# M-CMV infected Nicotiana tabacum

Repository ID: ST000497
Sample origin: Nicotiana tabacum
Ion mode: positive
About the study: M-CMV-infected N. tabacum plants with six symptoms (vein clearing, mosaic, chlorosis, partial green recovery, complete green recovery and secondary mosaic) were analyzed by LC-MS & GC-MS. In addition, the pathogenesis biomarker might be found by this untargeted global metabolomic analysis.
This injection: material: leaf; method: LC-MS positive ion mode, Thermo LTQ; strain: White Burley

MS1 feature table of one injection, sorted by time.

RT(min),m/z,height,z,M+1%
0.71,195.1,1.6e4,-,-
0.71,248.3,1.0e4,-,-
0.71,108.1,9.9e3,-,-
0.71,256.2,1.9e4,-,-
0.71,192.1,1.7e4,-,-
0.71,175.1,1.7e4,-,-
0.71,249.1,1.3e4,-,-
0.72,310.3,3.6e4,1,21
0.72,100.0,2.5e4,-,-
0.72,127.1,2.1e4,-,-
0.72,222.1,2.0e4,-,-
0.73,129.1,2.2e4,-,-
0.73,146.1,2.0e4,-,-
0.73,143.1,1.7e4,-,-
0.73,247.2,1.1e4,-,-
0.73,191.1,3.7e4,-,-
0.73,360.2,3.1e4,1,18
0.73,132.1,3.0e4,-,-
0.73,161.1,2.1e4,-,-
0.73,110.1,1.9e4,-,-
0.73,111.0,1.7e4,-,-
0.73,376.3,1.2e4,-,-
0.73,92.0,1.2e4,-,-
0.74,373.4,5.3e4,-,-
0.74,346.2,9.9e3,-,-
0.75,337.1,1.7e4,-,-
0.75,455.2,1.5e4,1,20
0.75,532.2,1.4e4,1,34
0.75,394.0,1.0e4,-,-
0.75,234.1,5.5e4,-,-
0.75,416.9,4.8e4,1,15
0.75,235.2,2.4e4,-,-
0.75,125.0,1.4e4,-,-
0.76,255.1,2.0e4,-,-
0.77,99.0,2.7e4,-,-
0.77,308.1,1.6e4,-,-
0.77,369.5,1.4e4,-,-
0.78,372.2,2.2e4,-,-
0.78,244.2,1.8e4,-,-
0.79,225.1,2.7e4,-,-
